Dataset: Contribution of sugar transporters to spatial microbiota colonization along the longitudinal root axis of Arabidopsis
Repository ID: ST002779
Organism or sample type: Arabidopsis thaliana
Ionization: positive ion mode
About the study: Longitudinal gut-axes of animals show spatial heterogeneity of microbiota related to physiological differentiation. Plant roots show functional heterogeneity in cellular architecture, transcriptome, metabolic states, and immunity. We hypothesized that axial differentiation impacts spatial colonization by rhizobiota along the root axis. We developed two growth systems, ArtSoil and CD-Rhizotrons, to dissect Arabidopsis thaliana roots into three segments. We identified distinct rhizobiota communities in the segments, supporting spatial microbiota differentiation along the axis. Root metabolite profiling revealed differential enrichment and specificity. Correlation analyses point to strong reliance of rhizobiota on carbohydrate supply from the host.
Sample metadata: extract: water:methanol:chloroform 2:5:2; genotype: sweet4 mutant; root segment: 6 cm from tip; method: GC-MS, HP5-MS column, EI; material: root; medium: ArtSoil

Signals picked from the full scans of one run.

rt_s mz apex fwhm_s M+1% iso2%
782 171.0 3.7e3 2 - -
782 161.0 3.7e3 2 - -
782 81.0 2.8e3 2 - -
782 317.1 2.5e3 2 - -
782 243.1 6.3e3 2 - -
782 143.0 5.4e3 2 - -
783 260.1 7.5e3 2 - -
783 261.1 2.4e3 2 - -
783 242.2 7.8e3 2 - -
784 70.0 4.5e3 4 - -
784 207.0 2.2e4 2 - -
784 295.1 1.9e4 1 - -
784 281.0 1.4e4 2 30 17
784 341.0 8.8e3 1 37 25
784 296.1 6.6e3 1 - -
784 208.0 5.8e3 1 - -
784 297.1 4.1e3 1 24 -
784 327.0 3.5e3 1 30 28
784 209.0 3.0e3 2 - -
785 369.1 8.4e3 1 39 29
785 355.0 3.8e3 1 - -
785 173.0 2.6e3 2 - -
786 159.0 2.4e3 3 - -
788 197.1 3.0e3 6 - -
792 160.0 2.7e3 2 - -
793 299.0 4.5e3 2 25 -
795 132.0 5.4e3 3 - -
795 304.1 3.0e3 2 - -
795 202.0 2.9e3 2 - -
795 317.2 2.3e4 2 33 -
795 191.1 2.2e4 2 18 13
795 157.0 1.8e4 2 - -
795 332.2 1.7e4 2 - -
795 190.1 1.2e4 2 - -
795 216.1 9.7e3 2 - -
795 188.0 7.6e3 2 - -
795 113.0 6.3e3 2 - -
795 306.1 6.3e3 2 - -
795 305.1 5.1e3 2 - -
795 230.0 4.1e3 2 - -
